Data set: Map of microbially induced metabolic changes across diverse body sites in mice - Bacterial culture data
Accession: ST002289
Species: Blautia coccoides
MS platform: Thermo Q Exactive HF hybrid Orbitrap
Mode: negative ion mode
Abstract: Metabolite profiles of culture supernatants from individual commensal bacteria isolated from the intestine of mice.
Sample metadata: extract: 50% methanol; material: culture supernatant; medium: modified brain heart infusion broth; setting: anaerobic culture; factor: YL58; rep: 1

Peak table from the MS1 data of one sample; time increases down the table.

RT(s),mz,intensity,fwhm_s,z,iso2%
242,224.802,9.7e4,8,-,-
242,155.046,7.3e4,6,-,-
242,127.051,4.8e4,6,-,-
242,134.864,3.7e4,7,-,-
242,219.076,2.9e4,7,-,-
242,226.801,2.5e4,10,-,-
242,244.970,2.5e4,10,-,-
242,246.846,2.4e4,5,-,-
242,244.849,2.3e4,5,-,-
242,134.865,2.2e4,6,-,-
242,97.931,2.2e4,10,-,-
242,248.059,2.0e4,6,-,-
242,145.931,1.7e4,10,-,-
242,241.043,1.7e4,7,-,-
242,310.095,1.5e4,8,-,-
242,296.095,1.4e4,8,-,-
242,136.862,1.4e4,4,-,-
242,226.799,1.4e4,10,-,-
242,193.071,1.3e4,30,-,-
242,101.924,1.2e4,11,-,-
242,213.888,1.2e4,11,-,-
243,201.037,4.1e4,37,-,-
243,257.113,3.9e4,5,-,-
243,107.025,3.0e4,10,-,-
243,387.164,2.0e4,7,-,-
243,339.118,1.5e4,7,-,-
243,320.124,1.3e4,8,-,-
243,275.064,1.3e4,5,-,-
243,285.063,1.2e4,7,-,-
243,175.957,1.0e4,9,-,-
244,157.871,4.2e4,3,-,-
244,183.040,3.4e4,6,-,-
244,292.092,1.5e4,4,-,-
244,352.150,1.4e4,12,-,-
244,314.134,1.3e4,7,-,-
245,249.807,6.2e4,14,-,-
245,244.081,2.4e4,7,-,-
245,139.051,1.2e4,7,-,-
245,182.990,1.8e4,3,-,-
246,121.051,1.6e4,5,-,-
247,201.087,3.1e4,14,-,-
247,215.066,1.2e4,8,-,-
248,222.810,5.9e4,4,-,-
248,227.016,2.5e4,5,-,-
248,289.742,1.4e4,13,-,-
248,390.178,1.4e4,11,-,-
248,287.745,1.4e4,13,-,-
248,439.218,1.4e4,12,-,-
248,188.056,1.4e4,9,-,-
248,309.069,1.3e4,7,-,-
248,309.173,1.3e4,7,-,-
248,232.974,1.0e4,34,-,-
248,212.038,8.0e4,4,-,-
248,295.066,3.2e4,8,-,-
248,198.022,2.7e4,6,-,-
248,168.066,2.6e4,8,-,-
248,136.985,2.1e4,7,-,-
248,260.933,1.3e4,5,-,-
248,200.019,1.3e4,6,-,-
248,214.928,1.2e4,6,-,-
248,205.034,1.1e4,7,-,-
248,439.254,1.0e4,7,-,-
249,180.876,8.6e4,15,1,43
249,182.990,7.0e4,5,-,-
249,222.076,6.8e4,5,1,-
249,293.178,2.6e4,7,-,-
249,242.854,2.5e4,12,-,-
249,293.048,1.6e4,4,-,-
249,273.108,1.1e4,15,-,-
250,213.087,4.1e4,6,-,-
250,299.113,3.6e4,7,1,-
250,197.092,3.3e4,5,-,-
250,82.954,2.0e4,9,-,-
250,212.055,1.3e4,7,-,-
250,345.119,1.2e4,7,-,-
250,215.103,1.2e4,9,-,-
251,181.881,1.1e4,14,-,-
252,314.113,4.4e4,6,1,-
252,138.055,1.2e4,7,-,-
253,191.049,9.1e4,5,-,-
253,148.043,8.5e4,4,-,-
253,265.147,5.2e4,7,1,-
253,328.186,4.2e4,6,1,-
253,253.043,3.3e4,9,-,-
253,239.827,2.3e4,12,-,-
253,179.883,2.2e4,15,-,-
253,365.118,1.6e4,7,-,-
253,142.913,1.5e4,11,-,-
253,179.879,1.4e4,15,-,-
253,93.009,1.0e4,4,-,-
253,197.066,3.6e4,9,-,-
253,206.048,3.4e4,6,-,-
253,412.171,2.8e4,8,1,-
253,141.066,2.3e4,7,-,-
253,186.903,2.2e4,13,-,-
253,208.851,2.0e4,6,-,-
253,201.051,1.7e4,9,-,-
253,97.968,1.5e4,9,-,-
253,218.854,1.4e4,10,-,-
253,279.058,1.1e4,8,-,-
253,201.926,1.1e4,12,-,-
253,245.815,1.0e4,12,-,-
254,206.854,8.2e4,8,-,-
254,158.900,7.6e4,13,-,-
254,151.060,6.5e4,9,-,-
254,229.860,6.1e4,6,-,-
254,388.186,5.2e4,7,1,-
254,262.833,4.3e4,7,-,-
254,208.060,3.8e4,7,1,-
254,285.839,3.5e4,6,-,-
254,313.868,3.2e4,6,-,-
254,155.906,3.2e4,14,-,-
254,159.896,3.1e4,12,-,-
254,200.880,2.5e4,9,-,-
254,343.081,2.4e4,9,-,-
254,214.934,2.4e4,15,-,-
254,274.857,2.3e4,6,-,-
254,159.899,2.1e4,12,-,-
254,121.913,2.0e4,12,-,-
254,288.834,1.8e4,4,-,-
254,399.169,1.5e4,6,-,-
254,238.020,1.5e4,5,-,-
254,271.901,1.4e4,9,-,-
254,411.223,1.3e4,6,-,-
254,159.915,1.2e4,8,-,-
254,259.900,1.2e4,9,-,-
254,197.886,1.2e4,9,-,-
254,265.829,1.0e4,9,-,-
255,287.087,6.3e4,7,1,-
255,241.860,5.9e4,6,-,-
255,341.189,5.0e4,9,-,-
255,203.905,4.1e4,9,-,-
255,245.816,3.3e4,12,-,-
255,268.821,3.2e4,7,-,-
255,213.123,3.2e4,9,-,-
255,185.844,2.8e4,12,-,-
255,301.103,2.2e4,5,-,-
255,183.885,2.1e4,9,-,-
255,291.097,2.0e4,6,-,-
255,201.876,1.9e4,9,-,-
255,258.923,1.3e4,15,-,-
255,301.833,1.2e4,12,-,-
255,265.828,1.2e4,6,-,-
255,260.113,1.0e4,7,-,-
255,183.847,4.2e4,13,-,-
255,425.202,2.1e4,9,-,-
256,88.040,8.3e4,7,-,-
256,131.046,3.5e4,7,-,-
256,290.862,3.4e4,13,-,-
256,251.851,1.4e4,12,-,-
256,227.959,1.0e4,37,-,-
257,222.810,6.9e4,4,-,-
257,216.821,1.5e4,17,-,-
257,236.894,1.3e4,17,-,-
257,297.934,1.1e4,19,-,-
258,171.052,7.9e4,6,-,-
258,128.046,4.0e4,6,-,-
258,168.989,3.4e4,4,-,-
258,212.978,2.5e4,4,-,-
258,278.827,1.4e4,18,-,-
258,95.050,1.2e4,5,-,-
258,183.029,1.2e4,6,-,-
258,188.948,9.4e4,62,-,-
258,267.855,3.5e4,7,-,-
258,202.071,2.3e4,7,-,-
258,139.039,2.3e4,7,-,-
258,269.853,2.0e4,6,-,-
259,198.087,7.7e4,6,1,-
259,176.874,4.2e4,22,-,-
259,135.894,2.9e4,8,-,-
259,144.959,1.7e4,48,-,-
259,178.919,1.3e4,45,-,-
259,266.088,1.2e4,7,-,-
260,117.928,7.4e4,117,1,-
260,229.951,5.6e4,16,1,-
260,214.071,4.0e4,5,-,-
260,170.045,3.2e4,27,-,-
260,227.066,2.8e4,6,-,-
260,225.913,2.4e4,22,-,-
260,376.163,2.3e4,9,1,-
260,302.065,2.3e4,7,-,-
260,283.128,1.8e4,6,-,-
260,351.104,1.6e4,7,-,-
260,333.998,1.6e4,8,-,-
260,245.077,1.6e4,6,-,-
260,356.119,1.6e4,7,-,-
260,245.965,1.5e4,9,-,-
260,178.871,1.2e4,23,-,-
260,299.918,1.2e4,82,-,-
261,205.022,8.6e4,6,1,-
261,222.051,4.1e4,6,-,-
261,134.047,2.4e4,7,-,-
261,259.129,2.3e4,9,-,-
261,282.964,2.1e4,5,-,-
261,132.900,1.5e4,7,-,-
261,236.960,1.4e4,5,-,-
261,277.072,1.4e4,7,-,-
261,139.003,1.1e4,6,-,-
261,89.040,2.5e4,11,-,-
262,425.239,6.2e4,9,1,-
